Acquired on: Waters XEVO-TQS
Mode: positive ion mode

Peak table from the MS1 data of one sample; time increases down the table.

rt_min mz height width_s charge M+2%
5.96 140.026 8.5e6 18 - -
5.96 139.577 8.4e6 16 - -
5.96 82.836 8.3e6 14 - -
5.96 139.898 8.3e6 24 - -
5.96 227.310 7.8e6 92 - -
5.96 227.438 7.7e6 63 - -
5.96 82.772 7.5e6 10 - -
5.96 139.770 7.3e6 29 - -
5.96 98.783 6.8e6 8 - -
5.96 250.811 6.5e6 16 - -
5.96 82.644 6.3e6 10 - -
5.96 147.903 6.3e6 45 - -
5.96 147.967 6.1e6 43 - -
5.96 148.159 6.1e6 27 - -
5.96 253.052 6.0e6 10 - -
5.96 236.403 5.0e6 18 - -
5.96 148.287 5.0e6 37 - -
5.96 58.242 4.5e6 8 - -
5.96 150.080 4.3e6 88 - -
6.00 147.134 9.4e7 69 - -
6.00 144.445 8.0e7 90 - -
6.00 146.622 7.8e7 90 - -
6.00 145.469 6.2e7 14 - -
6.00 59.075 6.0e7 14 - -
6.00 59.139 5.7e7 14 - -
6.00 58.819 5.7e7 16 - -
6.00 58.755 5.2e7 14 - -
6.00 59.203 5.2e7 14 - -
6.00 59.331 4.7e7 14 - -
6.00 144.381 4.1e7 39 - -
6.00 326.946 3.7e7 8 - -
6.00 329.123 3.6e7 8 - -
6.00 328.803 3.6e7 8 - -
6.00 329.187 3.5e7 8 - -
6.00 326.882 3.4e7 10 - -
6.00 328.995 3.4e7 12 - -
6.00 147.454 3.2e7 16 - -
6.00 59.395 3.2e7 14 - -
6.00 58.563 3.0e7 16 - -
6.00 145.533 2.5e7 16 - -
6.00 144.316 2.3e7 14 - -
6.00 58.499 2.3e7 14 - -
6.00 60.036 1.9e7 14 - -
6.00 56.001 1.9e7 16 - -
6.00 56.065 1.9e7 14 - -
6.00 147.519 1.8e7 14 - -
6.00 60.164 1.7e7 16 - -
6.00 55.873 1.7e7 16 - -
6.00 59.459 1.6e7 12 - -
6.00 144.252 1.6e7 14 - -
6.00 56.129 1.6e7 16 - -
6.00 146.046 1.5e7 45 - -
6.00 60.292 1.5e7 16 - -
6.00 145.853 1.4e7 20 - -
6.00 145.918 1.4e7 65 - -
6.00 56.321 1.3e7 14 - -
6.00 56.257 1.3e7 16 - -
6.00 233.649 1.1e7 90 - -
6.00 329.635 1.1e7 14 - -
6.00 233.906 1.0e7 104 - -
6.00 83.284 9.9e6 10 - -
6.00 235.507 8.5e6 98 - -
6.00 83.348 8.2e6 8 - -
6.00 227.374 7.8e6 63 - -
6.00 99.167 7.5e6 8 - -
6.00 147.839 7.2e6 16 - -
6.00 147.647 7.1e6 22 - -
6.00 98.975 6.7e6 8 - -
6.00 162.440 6.6e6 10 - -
6.00 227.566 6.5e6 24 - -
6.00 99.295 6.5e6 8 - -
6.00 148.031 6.4e6 24 - -
6.00 74.126 6.2e6 14 - -
6.00 82.708 6.2e6 14 - -
6.00 73.998 6.2e6 18 - -
6.00 227.630 5.9e6 22 - -
6.00 148.095 5.8e6 45 - -
6.00 74.190 5.4e6 18 - -
6.00 184.469 5.3e6 14 - -
6.00 60.420 5.1e6 10 - -
6.00 183.829 4.9e6 45 - -
6.00 184.085 4.7e6 24 - -
6.00 149.888 4.1e6 8 - -
6.00 164.297 4.1e6 12 - -
6.00 127.730 4.1e6 31 - -
6.00 180.435 3.9e6 14 - -
6.03 234.162 1.0e7 90 - -
6.03 142.651 3.0e6 18 - -
6.07 183.701 4.6e6 12 - -
6.10 285.069 8.6e6 8 - -
6.10 285.133 7.5e6 8 - -
6.10 226.798 7.2e6 71 - -
6.10 359.986 5.1e6 14 - -
6.13 278.794 8.2e6 84 - -
6.13 358.385 5.7e6 12 - -
6.13 226.734 5.5e6 90 - -
6.13 786.130 5.0e6 8 - -
6.13 787.218 4.9e6 10 - -
6.13 360.242 4.9e6 8 - -
6.13 359.922 4.3e6 8 - -
6.17 235.891 1.2e7 106 - -
6.17 234.034 1.1e7 108 - -
6.17 786.258 5.5e6 8 - -
6.17 768.268 4.9e6 12 - -
6.17 768.460 4.8e6 10 - -
6.17 226.670 4.5e6 57 - -
6.20 230.384 3.8e7 8 - -
6.20 230.256 3.8e7 14 - -
6.20 230.192 3.8e7 8 - -
6.20 230.128 3.7e7 8 - -
6.20 230.320 3.7e7 8 - -
6.20 230.063 3.5e7 8 - -
6.20 230.448 3.4e7 12 - -
6.20 229.999 3.3e7 8 - -
6.20 229.935 3.2e7 8 - -
6.20 230.512 2.9e7 14 - -
6.20 230.576 2.7e7 8 - -
6.20 361.202 1.1e7 18 - -
6.20 235.571 9.0e6 98 - -
6.24 343.082 4.9e7 10 - -
6.24 343.018 4.8e7 10 - -
6.24 342.890 4.7e7 10 - -
6.24 342.954 4.4e7 10 - -
6.24 342.826 4.1e7 10 - -
6.24 343.210 4.0e7 10 - -
6.24 342.762 3.9e7 12 - -
6.24 343.146 3.9e7 10 - -
6.24 343.338 3.6e7 10 - -
6.24 342.570 3.5e7 10 - -
6.24 343.274 3.4e7 12 - -
6.24 345.003 2.8e7 10 - -
6.24 345.067 2.8e7 10 - -
6.24 344.683 2.7e7 14 - -
6.24 344.939 2.6e7 12 - -
6.24 343.466 2.6e7 12 - -
6.24 230.640 1.7e7 8 - -
6.27 524.151 3.7e7 12 - -
6.27 342.698 3.6e7 8 - -
6.27 327.074 3.4e7 8 - -
6.27 342.634 3.2e7 8 - -
6.27 145.533 3.2e7 16 - -
6.27 326.754 3.0e7 12 - -
6.27 343.402 3.0e7 12 - -
6.27 327.138 2.9e7 10 - -
6.27 327.202 2.8e7 10 - -
6.27 326.690 2.6e7 8 - -
6.27 327.010 2.6e7 12 - -
6.27 326.882 2.5e7 12 - -
6.27 327.330 2.5e7 6 - -
6.27 327.394 2.5e7 8 - -
6.27 326.946 2.5e7 12 - -
6.27 326.818 2.5e7 10 - -
6.27 327.266 2.3e7 6 - -
6.27 56.129 2.0e7 14 - -
6.27 55.745 1.4e7 18 - -
6.27 145.725 1.4e7 27 - -
6.30 745.157 9.6e7 8 - -
6.30 744.773 9.6e7 8 - -
6.30 744.901 9.5e7 8 - -
6.30 700.406 9.5e7 8 - -
6.30 513.331 9.4e7 6 - -
6.30 469.538 9.4e7 6 - -
6.30 789.331 9.4e7 6 - -
6.30 789.267 9.4e7 6 - -
6.30 700.534 9.3e7 8 - -
6.30 700.342 9.3e7 8 - -
6.30 491.691 9.2e7 6 - -
6.30 491.883 9.1e7 6 - -
6.30 700.470 9.1e7 8 - -
6.30 743.940 9.1e7 8 - -
6.30 700.086 9.1e7 8 - -
6.30 745.221 9.1e7 8 - -
6.30 491.243 9.1e7 6 - -
6.30 469.410 9.0e7 6 - -
6.30 469.794 9.0e7 6 - -
6.30 469.666 9.0e7 6 - -
6.30 513.395 9.0e7 6 - -
6.30 469.602 9.0e7 6 - -
6.30 787.923 9.0e7 8 - -
6.30 789.459 8.9e7 6 - -
6.30 833.121 8.9e7 6 - -
6.30 469.730 8.8e7 6 - -
6.30 469.282 8.7e7 6 - -
6.30 833.185 8.6e7 8 - -
6.30 700.918 8.6e7 8 - -
6.30 700.022 8.6e7 8 - -
6.30 832.801 8.6e7 6 - -
6.30 447.513 8.6e7 8 - -
6.30 513.779 8.5e7 6 - -
6.30 832.993 8.5e7 8 - -
6.30 491.178 8.4e7 6 - -
6.30 832.737 8.4e7 8 - -
6.30 700.598 8.4e7 8 - -
6.30 701.046 8.3e7 8 - -
6.30 744.837 8.3e7 8 - -
6.30 700.982 8.2e7 8 - -
6.30 147.262 8.1e7 67 - -
6.30 491.050 8.1e7 6 - -
6.30 513.587 8.1e7 6 - -
6.30 513.267 8.1e7 6 - -
